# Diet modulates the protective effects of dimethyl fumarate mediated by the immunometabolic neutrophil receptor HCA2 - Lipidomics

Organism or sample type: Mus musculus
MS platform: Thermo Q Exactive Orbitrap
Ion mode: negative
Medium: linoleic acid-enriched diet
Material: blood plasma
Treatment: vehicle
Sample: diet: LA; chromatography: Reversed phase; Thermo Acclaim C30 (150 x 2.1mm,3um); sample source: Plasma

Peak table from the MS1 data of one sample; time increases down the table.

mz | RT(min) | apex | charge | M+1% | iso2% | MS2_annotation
1529.845 | 1.19 | 4.4e6 | 1 | 71 | 34 |
1441.794 | 1.19 | 4.3e6 | 1 | 70 | 33 |
1485.820 | 1.19 | 4.2e6 | 1 | 70 | 35 |
1397.767 | 1.19 | 3.8e6 | 1 | 66 | 36 |
1573.871 | 1.19 | 3.8e6 | - | - | - |
1353.741 | 1.19 | 3.3e6 | 1 | 68 | 27 |
1309.716 | 1.19 | 2.6e6 | 1 | 72 | 31 |
1265.690 | 1.19 | 2.1e6 | 1 | 70 | - |
1575.878 | 1.19 | 1.3e6 | - | - | - |
269.087 | 1.28 | 2.8e6 | - | - | - |
357.029 | 1.36 | 6.6e6 | - | - | - |
373.003 | 1.36 | 2.9e6 | - | - | - |
414.987 | 1.36 | 2.0e6 | - | - | - |
313.065 | 1.40 | 1.3e7 | 1 | 11 | - |
329.030 | 1.40 | 1.2e7 | 1 | 9 | - |
335.047 | 1.40 | 8.2e6 | - | - | - |
351.012 | 1.40 | 4.4e6 | - | - | - |
329.039 | 1.40 | 2.9e6 | - | - | - |
351.021 | 1.40 | 2.5e6 | - | - | - |
1441.799 | 1.40 | 1.8e6 | - | - | - |
291.083 | 1.45 | 2.5e7 | 1 | 11 | - |
514.284 | 1.45 | 1.8e6 | 1 | 42 | - |
273.073 | 1.45 | 1.3e6 | - | - | - |
605.156 | 1.45 | 1.3e6 | - | - | - |
279.127 | 1.50 | 1.4e6 | - | - | - |
343.994 | 1.56 | 1.6e7 | 1 | 11 | - |
315.127 | 1.56 | 1.3e6 | - | - | - |
329.233 | 1.60 | 4.0e6 | 1 | 20 | - |
329.046 | 1.62 | 1.9e6 | 1 | 12 | - |
315.041 | 1.67 | 1.4e6 | 1 | 21 | - |
484.267 | 1.80 | 1.1e7 | 1 | 23 | 5 | LPC 12:0, C20H42NO7P [M+HCOO]-
424.246 | 1.80 | 2.5e6 | 1 | 18 | - |
265.147 | 1.97 | 3.2e6 | 1 | 13 | 5 | C12H26O4S [M-H]-
325.184 | 2.21 | 1.7e6 | - | - | - |
562.314 | 2.27 | 3.7e6 | 1 | 28 | 6 | LPC 18:3, C26H48NO7P [M+HCOO]-
311.168 | 2.27 | 2.2e6 | 1 | 26 | - |
512.298 | 2.32 | 2.9e7 | 1 | 25 | 5 | LPC 14:0, C22H46NO7P [M+HCOO]-
619.288 | 2.32 | 8.3e6 | 1 | 31 | - | LPI 20:4, C29H49O12P [M-H]-
452.278 | 2.32 | 6.2e6 | 1 | 22 | 4 |
979.600 | 2.32 | 1.2e6 | 1 | 39 | - |
595.288 | 2.41 | 1.4e6 | 1 | 26 | - | LPI 18:2, C27H49O12P [M-H]-
538.314 | 2.45 | 3.6e7 | 1 | 25 | 5 |
612.330 | 2.45 | 1.7e7 | 1 | 30 | 7 | LPC 22:6, C30H50NO7P [M+HCOO]-
552.309 | 2.45 | 1.2e7 | 1 | 31 | - | C29H47NO7P-
478.293 | 2.45 | 1.1e7 | 1 | 26 | 3 | C23H45NO7P-
1031.631 | 2.45 | 1.8e6 | - | - | - |
1057.646 | 2.50 | 2.5e6 | 1 | 73 | - |
1081.646 | 2.50 | 1.8e6 | 1 | 56 | - |
450.261 | 2.50 | 1.2e6 | - | - | - | LPE 16:1, C21H42NO7P [M-H]-
1131.661 | 2.54 | 3.6e6 | 1 | 73 | - |
524.277 | 2.54 | 3.0e6 | 1 | 37 | - | LPE 22:6, C27H44NO7P [M-H]-
582.282 | 2.54 | 1.7e6 | - | - | - |
588.329 | 2.58 | 5.7e7 | 1 | 31 | 7 | LPC 20:4, C28H50NO7P [M+HCOO]-
528.308 | 2.58 | 3.3e7 | 1 | 29 | 6 | C27H47NO7P-
1107.661 | 2.58 | 1.2e7 | 1 | 69 | 31 |
303.232 | 2.58 | 2.8e6 | - | - | - |
325.183 | 2.58 | 1.8e6 | - | - | - |
1626.991 | 2.62 | 3.6e6 | 1 | 86 | 28 |
608.356 | 2.62 | 2.9e6 | 1 | 45 | - |
564.375 | 2.62 | 1.6e6 | - | - | - |
564.329 | 2.67 | 2.5e8 | 1 | 30 | 6 |
504.309 | 2.67 | 1.2e8 | 1 | 27 | 5 |
1083.661 | 2.67 | 4.2e7 | 1 | 58 | 18 |
500.277 | 2.67 | 1.2e7 | 1 | 32 | - |
279.232 | 2.67 | 9.0e6 | 1 | 19 | - |
1602.990 | 2.67 | 7.5e6 | 1 | 99 | 49 |
1151.649 | 2.67 | 3.0e6 | 1 | 51 | - |
1019.609 | 2.67 | 2.9e6 | 1 | 57 | - |
2122.321 | 2.67 | 2.7e6 | 1 | 80 | - |
578.345 | 2.67 | 1.9e6 | 1 | 44 | - |
1670.977 | 2.67 | 1.2e6 | 1 | 111 | - |
558.283 | 2.69 | 8.1e6 | 1 | 32 | - |
995.609 | 2.69 | 3.1e6 | 1 | 58 | - |
526.314 | 2.69 | 2.0e6 | - | - | - |
476.277 | 2.73 | 1.2e7 | 1 | 28 | - | LPE 18:2, C23H44NO7P [M-H]-
632.317 | 2.73 | 2.4e6 | 1 | 32 | - | C28H52NNaO11P-
534.283 | 2.76 | 6.1e6 | 1 | 24 | - |
571.288 | 2.80 | 1.9e6 | 1 | 36 | - |
552.330 | 2.84 | 2.5e6 | 1 | 25 | - |
621.303 | 2.84 | 2.1e6 | 1 | 32 | - | LPI 20:3, C29H51O12P [M-H]-
590.346 | 2.88 | 3.0e7 | 1 | 32 | 7 | LPC 20:3, C28H52NO7P [M+HCOO]-
530.324 | 2.88 | 2.0e7 | 1 | 31 | 6 | C27H49NO7P-
305.248 | 2.88 | 1.8e6 | 1 | 21 | - |
614.345 | 2.93 | 1.2e7 | 1 | 32 | 8 | LPC 22:5, C30H52NO7P [M+HCOO]-
554.324 | 2.93 | 8.3e6 | 1 | 34 | - | C29H49NO7P-
1085.677 | 2.93 | 3.9e6 | - | - | - |
597.304 | 2.93 | 3.1e6 | 1 | 32 | - | LPI 18:1, C27H51O12P [M-H]-
339.199 | 2.93 | 1.8e6 | - | - | - |
526.293 | 2.98 | 1.3e6 | - | - | - | LPE 22:5, C27H46NO7P [M-H]-
480.309 | 3.09 | 8.8e7 | 1 | 26 | 5 |
1530.991 | 3.09 | 8.2e6 | 1 | 95 | 44 |
1103.647 | 3.09 | 1.6e6 | 1 | 64 | - |
1598.978 | 3.09 | 1.5e6 | 1 | 100 | - |
540.330 | 3.13 | 2.6e8 | 1 | 29 | 5 |
1035.662 | 3.13 | 4.1e7 | 1 | 56 | 19 |
255.233 | 3.13 | 3.9e6 | 1 | 15 | - |
1086.680 | 3.13 | 2.7e6 | - | - | - |
584.356 | 3.13 | 2.5e6 | 1 | 32 | - | C27H55NO10P-
608.317 | 3.13 | 2.0e6 | - | - | - |
1581.006 | 3.13 | 1.6e6 | 1 | 44 | - |
1061.678 | 3.18 | 2.2e7 | 1 | 57 | 20 |
1557.007 | 3.18 | 4.6e6 | 1 | 74 | 35 |
452.277 | 3.20 | 1.0e7 | 1 | 26 | 5 |
1583.022 | 3.20 | 3.3e6 | 1 | 132 | - |
1111.692 | 3.20 | 2.1e6 | - | - | - |
566.345 | 3.26 | 2.4e8 | 1 | 30 | 6 | C26H52NO7P [M+HCOO]-
506.324 | 3.26 | 1.3e8 | 1 | 30 | 5 |
573.389 | 3.26 | 1.6e7 | 1 | 30 | - |
281.248 | 3.26 | 1.1e7 | 1 | 13 | - |
513.368 | 3.26 | 9.1e6 | 1 | 25 | - |
1094.737 | 3.26 | 4.6e6 | 1 | 51 | - |
510.282 | 3.26 | 4.6e6 | 1 | 38 | - |
610.371 | 3.26 | 2.6e6 | - | - | - |
973.626 | 3.26 | 2.0e6 | 1 | 69 | - |
580.361 | 3.26 | 1.7e6 | - | - | - |
1087.693 | 3.30 | 4.0e7 | 1 | 64 | 19 |
1609.037 | 3.30 | 7.2e6 | 1 | 93 | 47 |
1155.680 | 3.30 | 2.8e6 | 1 | 69 | - |
1678.031 | 3.30 | 1.4e6 | - | - | - |
485.337 | 3.34 | 5.9e6 | 1 | 31 | - |
543.342 | 3.34 | 3.8e6 | - | - | - |
634.333 | 3.34 | 2.5e6 | 1 | 35 | - |
473.281 | 3.34 | 2.0e6 | 1 | 38 | - |
1006.684 | 3.34 | 1.6e6 | - | - | - |
999.639 | 3.34 | 1.4e6 | 1 | 72 | - |
478.293 | 3.38 | 1.0e7 | 1 | 31 | - |
536.298 | 3.38 | 4.2e6 | 1 | 30 | - |
2014.218 | 3.42 | 1.3e6 | 1 | 119 | 64 |
592.361 | 3.47 | 5.1e6 | 1 | 35 | 9 | LPC 20:2, C28H54NO7P [M+HCOO]-
532.339 | 3.47 | 3.9e6 | 1 | 32 | - |
1882.142 | 3.47 | 2.2e6 | 1 | 103 | 61 |
1926.167 | 3.47 | 1.7e6 | 1 | 105 | 59 |
1970.192 | 3.47 | 1.6e6 | 1 | 108 | 59 |
655.420 | 3.51 | 4.5e6 | 1 | 46 | 11 |
1794.092 | 3.51 | 2.2e6 | 1 | 94 | 56 |
1838.117 | 3.51 | 2.2e6 | 1 | 102 | 53 |
1750.067 | 3.51 | 2.1e6 | 1 | 105 | 49 |
1706.041 | 3.57 | 2.4e6 | 1 | 75 | 43 |
466.329 | 3.57 | 2.2e6 | 1 | 31 | - | C23H49NO6P-
526.350 | 3.57 | 1.8e6 | 1 | 32 | - | C25H53NO8P-
554.345 | 3.62 | 2.8e6 | 1 | 28 | 5 |
1662.015 | 3.62 | 1.6e6 | 1 | 104 | 49 |
1617.988 | 3.62 | 1.4e6 | 1 | 86 | 44 |
599.320 | 3.75 | 7.0e6 | 1 | 31 | 7 | LPI 18:0, C27H53O12P [M-H]-
696.451 | 3.79 | 2.1e6 | 1 | 40 | - |
1227.698 | 3.87 | 2.7e6 | 1 | 61 | 27 |
1295.685 | 3.87 | 1.4e6 | 1 | 75 | - |
704.336 | 3.91 | 1.6e6 | 1 | 33 | - |
1159.711 | 3.97 | 5.2e6 | 1 | 67 | 23 |
612.387 | 3.97 | 3.0e6 | 1 | 38 | - |
2661.786 | 3.97 | 2.1e6 | 1 | 171 | 97 |
637.352 | 3.97 | 1.3e6 | - | - | - |
568.361 | 4.00 | 2.9e8 | 1 | 30 | 6 |
508.340 | 4.00 | 1.7e8 | 1 | 28 | 5 |
1091.724 | 4.00 | 5.2e7 | 1 | 64 | 23 |
283.264 | 4.00 | 1.3e7 | 1 | 21 | - |
1615.085 | 4.00 | 1.3e7 | 1 | 91 | 48 |
2138.442 | 4.00 | 4.8e6 | 1 | 138 | 105 |
1683.073 | 4.00 | 3.5e6 | 1 | 109 | 54 |
582.377 | 4.00 | 2.5e6 | 1 | 39 | - |
538.314 | 4.04 | 1.3e7 | 1 | 29 | 5 |
534.355 | 4.04 | 5.2e6 | 1 | 30 | - |
1117.740 | 4.04 | 2.0e6 | 1 | 62 | - |
2206.429 | 4.04 | 1.9e6 | 1 | 129 | 98 |
480.308 | 4.07 | 2.6e7 | 1 | 29 | 6 |
594.376 | 4.07 | 5.8e6 | 1 | 35 | - |
1003.672 | 4.07 | 5.6e6 | 1 | 40 | 15 |
636.348 | 4.07 | 3.8e6 | - | - | - |
1751.058 | 4.07 | 1.5e6 | 1 | 101 | - |
1527.034 | 4.07 | 1.4e6 | 1 | 70 | - |
638.403 | 4.16 | 1.3e6 | 1 | 31 | - |
583.256 | 4.28 | 1.5e6 | 1 | 39 | 7 |
522.356 | 4.36 | 1.7e6 | 1 | 28 | 6 | C26H53NO7P-
724.483 | 4.36 | 1.7e6 | 1 | 49 | 11 |
648.470 | 4.57 | 1.4e6 | 1 | 40 | 9 |
596.393 | 4.80 | 2.1e6 | 1 | 34 | 9 |
536.372 | 4.80 | 1.8e6 | 1 | 27 | 7 |
666.436 | 4.84 | 5.3e6 | 1 | 37 | 9 | PC 24:0, C32H64NO8P [M+HCOO]-
606.414 | 4.84 | 2.8e6 | 1 | 38 | 8 |
663.472 | 4.84 | 1.3e6 | 1 | 42 | 10 | SM 28:1;O2, C33H67N2O6P [M+HCOO]-
603.451 | 4.84 | 1.2e6 | 1 | 38 | 6 |
1314.715 | 4.98 | 1.7e6 | 1 | 81 | 31 |
343.994 | 5.00 | 2.5e6 | 1 | 11 | - |
1089.572 | 5.00 | 1.8e6 | - | - | - |
465.304 | 5.04 | 1.5e8 | 1 | 30 | 3 |
953.598 | 5.04 | 9.1e6 | 1 | 61 | 28 |
533.291 | 5.04 | 5.3e6 | 1 | 37 | 3 |
931.616 | 5.04 | 4.2e6 | 1 | 73 | 28 |
1021.585 | 5.04 | 3.3e6 | 1 | 65 | 29 |
1441.890 | 5.04 | 2.2e6 | 1 | 87 | 49 |
601.279 | 5.04 | 2.1e6 | 1 | 35 | - |
550.282 | 5.04 | 1.3e6 | 1 | 37 | - |
1419.908 | 5.04 | 1.3e6 | - | - | - |
778.530 | 5.11 | 2.5e6 | 1 | 47 | 15 |
752.515 | 5.16 | 3.7e6 | 1 | 51 | - |
913.585 | 5.20 | 1.6e6 | 1 | 61 | - |
915.600 | 5.23 | 6.3e6 | 1 | 60 | 20 |
961.606 | 5.23 | 1.6e6 | 1 | 61 | 24 |
676.502 | 5.32 | 1.3e6 | 1 | 40 | 10 |
605.407 | 5.69 | 5.2e6 | 1 | 36 | - | C35H57O8-
759.491 | 5.69 | 1.3e6 | 1 | 46 | - |
691.504 | 5.73 | 1.0e7 | 1 | 42 | 9 | C36H72N2O8P-
631.483 | 5.73 | 5.9e6 | 1 | 40 | 11 | C34H68N2O6P-
762.535 | 5.73 | 2.3e6 | 1 | 61 | 25 |
736.520 | 5.78 | 1.2e8 | 1 | 45 | 13 |
694.467 | 5.78 | 8.8e6 | 1 | 46 | 11 | PC 26:0, C34H68NO8P [M+HCOO]-
804.507 | 5.78 | 8.6e6 | 1 | 47 | 13 |
872.495 | 5.78 | 2.5e6 | 1 | 55 | - |
658.491 | 5.78 | 2.1e6 | - | - | - |
940.483 | 5.78 | 2.1e6 | 1 | 43 | - |
634.446 | 5.83 | 3.1e6 | - | - | - | C33H66NO8P [M-H]-
383.190 | 5.83 | 2.7e6 | 1 | 28 | - |
1008.469 | 5.83 | 1.4e6 | - | - | - |
717.520 | 5.87 | 2.1e6 | - | - | - | SM 32:2;O2, C37H73N2O6P [M+HCOO]-
720.483 | 5.93 | 1.3e6 | 1 | 39 | - | PC 28:1, C36H70NO8P [M+HCOO]-
746.499 | 6.16 | 4.7e6 | 1 | 45 | 11 |
780.546 | 6.16 | 2.8e6 | 1 | 45 | 15 |
753.457 | 6.25 | 1.7e6 | 1 | 39 | 12 | PI 28:0, C37H71O13P [M-H]-
604.462 | 6.25 | 1.4e6 | 1 | 39 | 7 |
750.537 | 6.34 | 2.0e6 | 1 | 50 | 12 |
704.533 | 6.38 | 3.1e6 | - | - | - | C38H75NO10 [M-H]-
779.473 | 6.38 | 1.3e6 | 1 | 44 | 12 | PI 30:1, C39H73O13P [M-H]-
829.489 | 6.47 | 1.4e6 | 1 | 50 | 13 | PI 34:4, C43H75O13P [M-H]-
574.452 | 6.51 | 4.0e6 | 1 | 35 | 6 |
618.478 | 6.68 | 1.5e6 | 1 | 37 | 7 |
719.535 | 6.88 | 2.4e7 | 1 | 45 | 11 | SM 32:1;O2, C37H75N2O6P [M+HCOO]-
659.514 | 6.88 | 1.3e7 | 1 | 39 | 8 |
787.522 | 6.88 | 3.6e6 | 1 | 46 | 13 |
855.508 | 6.88 | 2.1e6 | 1 | 47 | 16 |
923.497 | 6.88 | 1.3e6 | 1 | 48 | - |
822.529 | 6.94 | 3.0e6 | 1 | 52 | - | PC 36:6, C44H76NO8P [M+HCOO]-
686.522 | 6.94 | 1.6e6 | 1 | 47 | - | C38H72NO9-
764.550 | 6.98 | 2.3e7 | 1 | 48 | 15 |
832.538 | 6.98 | 1.9e6 | 1 | 40 | - |
722.498 | 7.03 | 3.6e7 | 1 | 41 | 10 | PC 28:0, C36H72NO8P [M+HCOO]-
662.476 | 7.03 | 1.0e7 | 1 | 40 | 10 | C35H69NO8P-
790.485 | 7.03 | 2.0e6 | 1 | 38 | 11 | C38H74NNaO12P-
1370.778 | 7.07 | 2.0e7 | 1 | 74 | 32 | C65H116N3O27-
898.560 | 7.07 | 2.6e6 | 1 | 59 | 21 | C50H80NO8P [M+HCOO]-
848.544 | 7.07 | 2.2e6 | 1 | 50 | - | C46H78NO8P [M+HCOO]-
1438.765 | 7.07 | 1.8e6 | 1 | 83 | 37 |
745.550 | 7.13 | 2.2e7 | 1 | 45 | 11 | C40H78N2O8P-
685.528 | 7.13 | 7.9e6 | 1 | 45 | 10 | C38H74N2O6P-
813.537 | 7.13 | 2.1e6 | 1 | 50 | - | C41H79N2NaO10P-
748.513 | 7.18 | 1.9e7 | 1 | 45 | 12 | PC 30:1, C38H74NO8P [M+HCOO]-
688.492 | 7.18 | 4.2e6 | 1 | 43 | 12 |
816.501 | 7.18 | 1.3e6 | 1 | 43 | - | C40H76NNaO12P-
798.529 | 7.28 | 1.9e7 | 1 | 51 | 14 | PC 34:4, C42H76NO8P [M+HCOO]-
738.508 | 7.28 | 2.9e6 | 1 | 39 | - |
670.526 | 7.28 | 2.3e6 | 1 | 45 | - | C38H72NO8-
716.533 | 7.28 | 1.7e6 | 1 | 45 | - |
866.516 | 7.28 | 1.6e6 | 1 | 45 | - | C44H78NNaO12P-
874.560 | 7.36 | 8.3e6 | 1 | 55 | 18 |
588.466 | 7.36 | 2.3e6 | 1 | 38 | - |
652.456 | 7.36 | 1.4e6 | 1 | 39 | - | LPC 24:0, C32H66NO7P [M+HCOO]-
774.529 | 7.47 | 8.8e7 | 1 | 46 | 12 | PC 32:2, C40H76NO8P [M+HCOO]-
714.507 | 7.47 | 1.6e7 | 1 | 45 | 10 |
842.516 | 7.47 | 5.2e6 | 1 | 51 | 13 | C42H78NNaO12P-
1504.056 | 7.47 | 3.4e6 | 1 | 99 | 45 |
910.503 | 7.47 | 2.6e6 | 1 | 47 | 15 |
1572.043 | 7.47 | 2.2e6 | 1 | 107 | 53 |
1640.032 | 7.47 | 1.7e6 | 1 | 89 | 50 |
978.490 | 7.47 | 1.5e6 | 1 | 45 | 16 |
881.518 | 7.52 | 3.9e6 | 1 | 56 | 15 |
710.476 | 7.52 | 1.4e6 | 1 | 37 | - |
848.544 | 7.58 | 1.8e6 | 1 | 54 | - |
800.544 | 7.63 | 3.0e7 | 1 | 47 | 14 | PC 34:3, C42H78NO8P [M+HCOO]-
733.550 | 7.63 | 1.1e7 | 1 | 45 | 10 |
673.528 | 7.63 | 4.6e6 | 1 | 39 | 11 |
740.523 | 7.63 | 4.0e6 | 1 | 47 | - | C41H76NO8P [M-H]-
868.532 | 7.63 | 2.2e6 | 1 | 55 | 19 | C44H80NNaO12P-
781.486 | 7.63 | 1.6e6 | 1 | 52 | 11 | PI 30:0, C39H75O13P [M-H]-
765.576 | 7.63 | 1.5e6 | 1 | 44 | - |
736.489 | 7.68 | 1.4e6 | 1 | 41 | - |
850.560 | 7.74 | 2.7e7 | 1 | 53 | 15 | PC 38:6, C46H80NO8P [M+HCOO]-
807.502 | 7.74 | 8.1e6 | 1 | 44 | 12 |
918.548 | 7.74 | 2.4e6 | 1 | 50 | 17 | C48H82NNaO12P-
790.540 | 7.74 | 2.1e6 | 1 | 54 | 14 |
732.563 | 7.79 | 1.2e7 | 1 | 38 | - |
778.568 | 7.79 | 5.2e6 | 1 | 45 | 14 |
686.477 | 7.79 | 1.3e6 | 1 | 38 | - | PE 32:2, C37H70NO8P [M-H]-
824.545 | 7.84 | 1.1e7 | 1 | 51 | - | PC 36:5, C44H78NO8P [M+HCOO]-
925.506 | 7.84 | 7.5e6 | 1 | 52 | 14 |
763.560 | 7.84 | 2.6e6 | 1 | 52 | - |
1716.042 | 7.84 | 2.4e6 | 1 | 95 | 55 |
993.493 | 7.84 | 2.1e6 | 1 | 62 | 20 |
1739.025 | 7.84 | 1.6e6 | 1 | 53 | - |
1061.481 | 7.84 | 1.4e6 | 1 | 51 | 17 |
857.518 | 7.89 | 1.1e8 | 1 | 50 | 15 |
826.561 | 7.94 | 6.9e7 | 1 | 50 | 14 |
766.539 | 7.94 | 8.1e6 | 1 | 43 | 12 |
1639.078 | 7.94 | 2.4e6 | 1 | 93 | 51 |
1608.119 | 7.94 | 1.9e6 | 1 | 99 | 46 |
1676.107 | 7.94 | 1.2e6 | 1 | 94 | 50 |
1707.065 | 7.94 | 1.2e6 | 1 | 98 | 51 |
883.534 | 7.99 | 1.8e7 | 1 | 54 | 16 | PI 38:5, C47H81O13P [M-H]-
894.548 | 7.99 | 4.1e6 | 1 | 51 | 18 |
900.576 | 7.99 | 2.4e6 | 1 | 61 | - |
962.535 | 7.99 | 1.7e6 | 1 | 54 | 23 |
812.545 | 7.99 | 1.3e6 | 1 | 45 | - |
833.519 | 8.06 | 2.7e7 | 1 | 47 | 14 | PI 34:2, C43H79O13P [M-H]-
684.542 | 8.06 | 1.7e6 | 1 | 39 | - |
730.548 | 8.06 | 1.5e6 | 1 | 40 | - |
716.569 | 8.11 | 3.7e6 | 1 | 47 | - |
762.574 | 8.11 | 2.9e6 | - | - | - |
901.507 | 8.11 | 2.5e6 | 1 | 46 | 15 | C44H79NaO15P-
820.514 | 8.21 | 4.5e6 | 1 | 49 | 16 |
800.545 | 8.26 | 2.9e7 | 1 | 49 | 13 | PC 34:3, C42H78NO8P [M+HCOO]-
788.546 | 8.26 | 5.6e6 | 1 | 47 | - |
740.524 | 8.26 | 3.8e6 | 1 | 49 | - | C41H76NO8P [M-H]-
1173.761 | 8.26 | 3.1e6 | 1 | 80 | - |
868.532 | 8.26 | 2.6e6 | 1 | 50 | 14 | C44H80NNaO12P-
936.520 | 8.26 | 1.5e6 | 1 | 52 | 15 |
1175.776 | 8.32 | 1.3e7 | 1 | 76 | 34 | C73H107O12-
986.535 | 8.32 | 1.5e6 | 1 | 53 | - |
918.548 | 8.37 | 5.0e6 | 1 | 48 | 21 | C48H82NNaO12P-
814.561 | 8.37 | 2.1e6 | - | - | - |
1724.106 | 8.37 | 1.3e6 | 1 | 102 | 67 |
850.561 | 8.43 | 1.8e8 | 1 | 53 | 18 | PC 38:6, C46H80NO8P [M+HCOO]-
747.566 | 8.43 | 1.8e8 | 1 | 47 | 12 |
687.545 | 8.43 | 6.6e7 | 1 | 43 | 10 |
790.539 | 8.43 | 1.7e7 | 1 | 49 | 13 |
1553.126 | 8.43 | 1.4e7 | 1 | 99 | 52 |
1450.132 | 8.43 | 9.1e6 | 1 | 82 | 39 |
1656.121 | 8.43 | 5.9e6 | 1 | 98 | 66 |
815.554 | 8.43 | 4.6e6 | 1 | 81 | 33 |
1621.113 | 8.43 | 2.9e6 | 1 | 98 | 48 |
829.567 | 8.43 | 2.5e6 | - | - | - |
2359.681 | 8.43 | 2.4e6 | 1 | 77 | - |
864.576 | 8.43 | 2.1e6 | 1 | 54 | 15 | C48H83NO10P-
1518.120 | 8.43 | 1.5e6 | 1 | 88 | - |
761.582 | 8.43 | 1.3e6 | 1 | 54 | - |
859.534 | 8.49 | 8.5e6 | 1 | 51 | 17 | PI 36:3, C45H81O13P [M-H]-
714.553 | 8.49 | 4.4e6 | 1 | 57 | - | C40H77NO9 [M-H]-
1453.091 | 8.49 | 3.1e6 | 1 | 88 | - |
760.557 | 8.49 | 2.4e6 | - | - | - |
1557.088 | 8.49 | 1.8e6 | - | - | - |
820.571 | 8.49 | 1.7e6 | 1 | 55 | 18 |
1579.141 | 8.49 | 1.4e6 | 1 | 106 | - |
746.500 | 8.49 | 1.2e6 | 1 | 71 | 21 |
750.529 | 8.56 | 4.7e7 | 1 | 43 | 12 | PC 30:0, C38H76NO8P [M+HCOO]-
876.576 | 8.56 | 2.9e7 | 1 | 56 | 16 | PC 40:7, C48H82NO8P [M+HCOO]-
690.508 | 8.56 | 1.1e7 | 1 | 41 | 10 |
846.587 | 8.56 | 1.3e6 | 1 | 60 | 23 |
818.517 | 8.56 | 1.3e6 | 1 | 37 | - | C40H78NNaO12P-
782.638 | 8.62 | 3.1e7 | 1 | 45 | 12 |
796.514 | 8.62 | 1.5e7 | 1 | 48 | 13 |
722.617 | 8.62 | 8.2e6 | 1 | 47 | 10 |
1582.095 | 8.62 | 1.6e6 | 1 | 92 | - |
850.622 | 8.62 | 1.6e6 | 1 | 45 | - |
781.632 | 8.62 | 1.4e6 | - | - | - |
885.547 | 8.62 | 1.3e6 | - | - | - |
1479.111 | 8.62 | 1.3e6 | - | - | - |
1508.089 | 8.68 | 1.1e7 | 1 | 91 | 45 |
822.529 | 8.68 | 5.7e6 | 1 | 44 | - |
844.532 | 8.68 | 5.0e6 | 1 | 41 | - |
1482.072 | 8.68 | 3.0e6 | 1 | 104 | 43 |
1576.077 | 8.68 | 2.6e6 | 1 | 102 | - |
1398.810 | 8.68 | 1.7e6 | 1 | 64 | 28 |
776.545 | 8.73 | 2.1e8 | 1 | 45 | 12 |
716.524 | 8.73 | 3.8e7 | 1 | 44 | 10 |
627.499 | 8.73 | 4.7e6 | 1 | 43 | - |
773.581 | 8.73 | 3.2e6 | 1 | 42 | 10 | SM 36:2;O2, C41H81N2O6P [M+HCOO]-
673.505 | 8.73 | 2.3e6 | - | - | - |
871.534 | 8.73 | 2.0e6 | 1 | 57 | - | PI 37:4, C46H81O13P [M-H]-
790.564 | 8.73 | 1.9e6 | - | - | - |
1558.104 | 8.80 | 1.6e7 | 1 | 97 | - |
762.508 | 8.80 | 1.5e7 | 1 | 47 | - | PE 38:6, C43H74NO8P [M-H]-
1409.061 | 8.80 | 4.5e6 | - | - | - |
2339.656 | 8.80 | 3.2e6 | 1 | 137 | - |
1626.092 | 8.80 | 1.7e6 | 1 | 90 | - |
826.561 | 8.86 | 4.6e8 | 1 | 49 | - |
766.539 | 8.86 | 4.9e7 | 1 | 48 | - |
740.547 | 8.86 | 3.7e7 | 1 | 41 | - |
1608.120 | 8.86 | 3.4e7 | 1 | 96 | 51 |
772.514 | 8.86 | 6.2e6 | 1 | 43 | - |
894.548 | 8.86 | 6.2e6 | 1 | 50 | 15 |
840.575 | 8.86 | 4.4e6 | 1 | 56 | - |
2389.670 | 8.86 | 4.2e6 | 1 | 142 | - |
1676.109 | 8.86 | 2.5e6 | 1 | 114 | 56 |
870.587 | 8.86 | 2.0e6 | 1 | 54 | - |
2366.675 | 8.86 | 1.7e6 | 1 | 172 | - |
769.549 | 8.86 | 1.2e6 | - | - | - |
852.576 | 8.92 | 9.4e7 | 1 | 52 | 15 |
698.558 | 8.92 | 1.6e7 | 1 | 47 | 13 | C40H76NO8-
1634.135 | 8.92 | 1.0e7 | 1 | 91 | 58 |
792.556 | 8.92 | 7.7e6 | 1 | 45 | 14 |
745.567 | 8.92 | 7.0e6 | 1 | 24 | - |
739.541 | 8.92 | 2.3e6 | - | - | - |
920.564 | 8.92 | 1.9e6 | - | - | - | C48H84NNaO12P-
1660.152 | 8.92 | 1.8e6 | - | - | - |
675.521 | 8.92 | 1.2e6 | - | - | - |
1584.120 | 8.99 | 1.6e7 | 1 | 90 | - |
2341.668 | 8.99 | 3.6e6 | 1 | 132 | - |
1534.103 | 8.99 | 2.5e6 | 1 | 91 | 51 |
802.561 | 9.05 | 9.1e8 | 1 | 48 | 14 |
1560.121 | 9.05 | 1.3e8 | 1 | 98 | 48 |
742.539 | 9.05 | 1.3e8 | 1 | 46 | 11 |
2317.672 | 9.05 | 2.5e7 | 1 | 143 | 99 |
816.576 | 9.05 | 8.6e6 | 1 | 53 | 13 | PC 34:2, C42H80NO8P [M+CH3COO]-
